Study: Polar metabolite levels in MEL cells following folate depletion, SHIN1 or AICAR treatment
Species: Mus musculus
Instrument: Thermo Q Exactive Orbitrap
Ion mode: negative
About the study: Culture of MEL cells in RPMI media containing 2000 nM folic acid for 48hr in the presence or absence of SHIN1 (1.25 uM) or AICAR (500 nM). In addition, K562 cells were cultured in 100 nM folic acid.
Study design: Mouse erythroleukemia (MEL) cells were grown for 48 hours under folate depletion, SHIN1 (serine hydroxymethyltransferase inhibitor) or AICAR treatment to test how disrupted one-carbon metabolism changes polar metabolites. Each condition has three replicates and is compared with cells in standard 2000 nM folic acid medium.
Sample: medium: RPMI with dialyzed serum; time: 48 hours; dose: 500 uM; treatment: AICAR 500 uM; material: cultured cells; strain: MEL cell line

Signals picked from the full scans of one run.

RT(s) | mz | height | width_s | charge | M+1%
14 | 94.980 | 4.5e6 | 12 | - | -
43 | 94.981 | 4.5e6 | 8 | - | -
53 | 94.980 | 4.7e6 | 17 | - | -
92 | 94.981 | 4.5e6 | 6 | - | -
98 | 865.506 | 2.7e6 | 10 | 1 | 54
98 | 819.521 | 2.5e6 | 10 | 1 | 52
100 | 885.552 | 2.3e6 | 19 | 1 | 51
100 | 747.520 | 1.6e6 | 14 | 1 | 54
100 | 883.537 | 1.2e6 | 14 | 1 | 56
106 | 325.184 | 1.5e6 | 13 | 1 | 21
106 | 311.168 | 1.2e6 | 11 | 1 | 17
107 | 298.942 | 4.9e7 | 7 | 1 | 5
107 | 283.264 | 4.3e6 | 13 | 1 | 21
107 | 265.147 | 3.5e6 | 10 | 1 | 13
108 | 792.542 | 1.8e6 | 29 | 1 | 50
108 | 818.558 | 1.4e6 | 24 | 1 | 49
108 | 281.248 | 1.2e6 | 16 | 1 | 21
110 | 374.245 | 1.1e7 | 13 | 1 | 22
110 | 255.232 | 7.4e6 | 13 | 1 | 16
110 | 94.980 | 5.2e6 | 25 | - | -
110 | 820.573 | 2.2e6 | 48 | 1 | 48
113 | 303.144 | 1.3e6 | 9 | 1 | 14
123 | 157.123 | 1.1e7 | 9 | 1 | 10
123 | 165.041 | 5.8e6 | 9 | 1 | 5
123 | 171.139 | 3.5e6 | 12 | 1 | 10
126 | 333.091 | 2.4e6 | 9 | 1 | 18
126 | 192.048 | 2.0e6 | 9 | 1 | 12
127 | 143.107 | 8.7e6 | 12 | 1 | 9
130 | 307.112 | 1.6e7 | 9 | 1 | 16
130 | 242.176 | 3.3e6 | 7 | 1 | 14
130 | 89.024 | 1.3e6 | 7 | - | -
131 | 259.045 | 1.8e6 | 7 | 1 | 11
131 | 489.088 | 1.3e6 | 9 | 1 | 18
133 | 129.092 | 1.6e7 | 6 | 1 | 8
134 | 216.051 | 1.3e7 | 6 | 1 | 9
134 | 262.056 | 6.6e6 | 6 | 1 | 10
134 | 156.030 | 4.7e6 | 6 | 1 | 6
134 | 158.046 | 3.2e6 | 6 | 1 | 6
134 | 169.062 | 2.5e6 | 6 | 1 | 6
134 | 197.056 | 2.2e6 | 7 | 1 | 9
134 | 184.025 | 1.9e6 | 9 | 1 | 12
134 | 346.041 | 1.7e6 | 7 | 1 | 13
134 | 289.056 | 1.5e6 | 7 | 1 | 13
134 | 188.056 | 1.5e6 | 6 | - | -
134 | 255.062 | 1.1e6 | 7 | - | -
136 | 202.035 | 1.7e6 | 12 | 1 | 7
136 | 323.107 | 1.3e6 | 6 | 1 | 15
136 | 237.124 | 1.2e6 | 16 | 1 | 14
137 | 115.076 | 8.5e6 | 7 | 1 | 7
137 | 228.015 | 3.9e6 | 13 | 1 | 9
137 | 298.943 | 2.1e6 | 6 | - | -
137 | 526.164 | 1.6e6 | 6 | 1 | 29
137 | 212.020 | 1.5e6 | 14 | 1 | 9
137 | 221.066 | 1.2e6 | 30 | 1 | 11
140 | 183.041 | 7.2e6 | 13 | 1 | 8
140 | 99.009 | 3.7e6 | 13 | 1 | 4
144 | 182.046 | 1.2e6 | 17 | 1 | 8
146 | 240.051 | 2.1e6 | 23 | 1 | 12
146 | 201.040 | 1.4e6 | 19 | 1 | 10
147 | 193.025 | 1.4e6 | 17 | 1 | 10
152 | 173.056 | 1.8e6 | 12 | 1 | 7
152 | 197.056 | 1.6e6 | 16 | - | -
152 | 167.046 | 1.2e6 | 20 | 1 | 10
153 | 153.030 | 1.7e6 | 13 | 1 | 6
154 | 91.022 | 1.4e6 | 6 | - | -
159 | 91.022 | 3.7e6 | 7 | 1 | 3
162 | 125.035 | 9.1e7 | 11 | 1 | 6
162 | 192.066 | 9.5e6 | 27 | 1 | 11
162 | 275.040 | 2.6e6 | 17 | 1 | 11
162 | 229.035 | 1.2e6 | 19 | 1 | 12
163 | 256.046 | 3.3e6 | 20 | 1 | 12
164 | 245.030 | 6.3e6 | 17 | 1 | 9
164 | 204.051 | 2.0e6 | 20 | 1 | 9
167 | 169.062 | 3.6e6 | 13 | 1 | 7
169 | 105.019 | 4.7e6 | 6 | - | -
170 | 161.009 | 1.8e6 | 24 | 1 | 6
172 | 144.030 | 4.8e6 | 21 | 1 | 6
173 | 84.009 | 1.7e6 | 21 | 1 | 4
173 | 101.024 | 1.2e6 | 37 | - | -
174 | 75.009 | 1.4e6 | 16 | - | -
176 | 105.019 | 2.2e7 | 9 | 1 | 3
176 | 186.040 | 1.4e6 | 29 | - | -
177 | 155.046 | 8.9e6 | 13 | 1 | 7
177 | 128.035 | 1.3e6 | 11 | 1 | 5
179 | 101.061 | 1.3e6 | 24 | 1 | 6
179 | 133.014 | 1.3e6 | 17 | 1 | 5
180 | 114.019 | 2.8e6 | 21 | 1 | 4
180 | 172.025 | 1.5e6 | 17 | 1 | 7
180 | 367.052 | 1.4e6 | 13 | 1 | 13
180 | 157.062 | 1.2e6 | 19 | 1 | 7
182 | 190.035 | 3.7e6 | 20 | 1 | 8
182 | 213.051 | 1.8e6 | 24 | 1 | 9
185 | 205.035 | 2.0e7 | 16 | 1 | 8
185 | 129.019 | 1.4e7 | 11 | 1 | 5
185 | 157.014 | 1.2e7 | 14 | 1 | 6
185 | 418.067 | 3.7e6 | 11 | - | -
185 | 173.009 | 2.7e6 | 13 | 1 | 7
185 | 99.009 | 2.4e6 | 14 | - | -
186 | 419.063 | 1.5e7 | 11 | 1 | 16
186 | 94.980 | 5.7e6 | 70 | - | -
186 | 115.003 | 1.8e6 | 19 | 1 | 5
186 | 85.029 | 1.2e6 | 13 | 1 | 4
187 | 121.029 | 7.9e6 | 16 | 1 | 8
190 | 174.040 | 9.1e6 | 20 | 1 | 6
190 | 303.035 | 1.9e6 | 16 | 1 | 13
190 | 367.088 | 1.3e6 | 27 | 1 | 16
190 | 101.032 | 1.3e6 | 10 | - | -
192 | 285.025 | 1.9e6 | 16 | 1 | 13
192 | 297.072 | 1.5e6 | 24 | 1 | 14
193 | 158.009 | 6.2e6 | 20 | 1 | 5
195 | 259.045 | 1.1e7 | 14 | 1 | 11
196 | 353.049 | 3.1e6 | 16 | 1 | 23
197 | 215.019 | 1.3e6 | 17 | 1 | 9
199 | 283.057 | 3.8e6 | 23 | 1 | 12
200 | 89.024 | 6.4e6 | 6 | - | -
200 | 159.030 | 2.4e6 | 19 | 1 | 6
202 | 187.024 | 4.9e7 | 17 | 1 | 8
202 | 185.056 | 4.9e6 | 16 | 1 | 8
202 | 111.008 | 4.7e6 | 17 | 1 | 6
202 | 321.063 | 3.6e6 | 14 | 1 | 11
202 | 186.017 | 2.3e6 | 17 | 1 | 12
202 | 130.998 | 1.8e6 | 21 | 1 | 6
206 | 383.046 | 2.2e6 | 17 | 1 | 13
207 | 99.009 | 1.4e7 | 9 | 1 | 5
209 | 135.030 | 4.5e7 | 13 | 1 | 4
209 | 117.019 | 2.4e7 | 11 | 1 | 4
209 | 89.024 | 2.4e7 | 10 | 1 | 3
209 | 161.009 | 1.6e7 | 11 | 1 | 6
209 | 191.019 | 1.1e7 | 20 | 1 | 6
209 | 119.035 | 7.3e6 | 19 | 1 | 5
209 | 71.014 | 5.2e6 | 11 | 1 | 3
209 | 307.084 | 1.6e6 | 16 | 1 | 12
210 | 315.035 | 2.3e6 | 27 | 1 | 11
210 | 235.045 | 2.3e6 | 10 | 1 | 9
213 | 99.009 | 1.3e7 | 16 | - | -
213 | 429.052 | 2.0e6 | 19 | 1 | 15
214 | 395.046 | 1.3e7 | 17 | 1 | 15
214 | 153.067 | 4.0e6 | 16 | 1 | 7
214 | 123.056 | 3.1e6 | 16 | 1 | 7
214 | 379.068 | 1.9e6 | 19 | - | -
214 | 154.014 | 1.6e6 | 13 | 1 | 8
214 | 219.014 | 1.2e6 | 20 | - | -
216 | 212.020 | 2.8e6 | 19 | 1 | 9
216 | 121.040 | 2.3e6 | 13 | 1 | 6
217 | 115.003 | 1.6e6 | 7 | 1 | 5
217 | 127.003 | 1.5e6 | 28 | 1 | 7
219 | 203.019 | 5.0e7 | 20 | 1 | 8
219 | 145.014 | 9.4e6 | 40 | 1 | 5
219 | 188.020 | 8.1e6 | 24 | - | -
219 | 202.012 | 3.7e6 | 20 | - | -
219 | 155.994 | 1.4e6 | 23 | 1 | 6
219 | 392.047 | 1.3e6 | 20 | - | -
220 | 111.056 | 1.2e7 | 13 | 1 | 5
220 | 316.067 | 7.2e6 | 36 | 1 | 13
220 | 94.980 | 6.1e6 | 59 | - | -
220 | 424.073 | 1.5e6 | 17 | 1 | 16
220 | 407.046 | 1.1e6 | 16 | 1 | 19
222 | 334.078 | 3.2e6 | 36 | 1 | 19
224 | 250.056 | 2.4e6 | 36 | 1 | 10
224 | 425.057 | 1.8e6 | 17 | 1 | 12
224 | 363.074 | 1.6e6 | 6 | - | -
226 | 345.046 | 3.1e6 | 23 | 1 | 15
230 | 129.019 | 4.3e6 | 14 | 1 | 5
233 | 75.009 | 3.2e6 | 7 | - | -
233 | 175.024 | 2.7e6 | 34 | - | -
233 | 133.014 | 1.5e6 | 29 | - | -
236 | 215.067 | 1.1e7 | 17 | 1 | 9
236 | 185.009 | 7.6e6 | 21 | 1 | 9
239 | 103.003 | 6.7e6 | 19 | - | -
239 | 220.046 | 5.0e6 | 51 | 1 | 7
240 | 75.009 | 1.4e7 | 6 | - | -
240 | 144.030 | 3.0e6 | 31 | 1 | 6
243 | 75.009 | 1.9e7 | 6 | - | -
246 | 160.025 | 2.3e6 | 51 | 1 | 6
249 | 75.009 | 4.8e7 | 9 | - | -
249 | 200.020 | 1.6e6 | 44 | 1 | 9
249 | 128.035 | 1.3e6 | 16 | - | -
250 | 75.009 | 5.5e7 | 7 | - | -
250 | 156.030 | 4.3e6 | 44 | - | -
250 | 245.030 | 1.3e6 | 26 | 1 | 11
256 | 133.014 | 1.4e6 | 7 | - | -
257 | 135.030 | 1.3e6 | 10 | - | -
257 | 409.079 | 1.2e6 | 16 | 1 | 20
259 | 103.003 | 7.0e7 | 7 | - | -
260 | 75.009 | 1.3e8 | 9 | - | -
262 | 422.094 | 3.6e6 | 40 | - | -
262 | 141.067 | 3.1e6 | 14 | 1 | 8
262 | 346.078 | 2.3e6 | 37 | 1 | 15
263 | 89.024 | 7.8e6 | 10 | - | -
264 | 130.998 | 4.2e6 | 13 | - | -
264 | 104.007 | 3.1e6 | 14 | - | -
266 | 72.993 | 3.3e6 | 7 | - | -
267 | 154.998 | 2.7e6 | 28 | - | -
269 | 75.009 | 1.6e8 | 10 | 1 | 3
269 | 219.014 | 3.6e6 | 23 | 1 | 9
269 | 94.980 | 2.7e6 | 11 | - | -
269 | 99.009 | 1.8e6 | 16 | - | -
270 | 130.998 | 4.7e6 | 13 | 1 | 4
270 | 71.014 | 2.3e6 | 10 | - | -
272 | 103.003 | 1.1e8 | 20 | 1 | 3
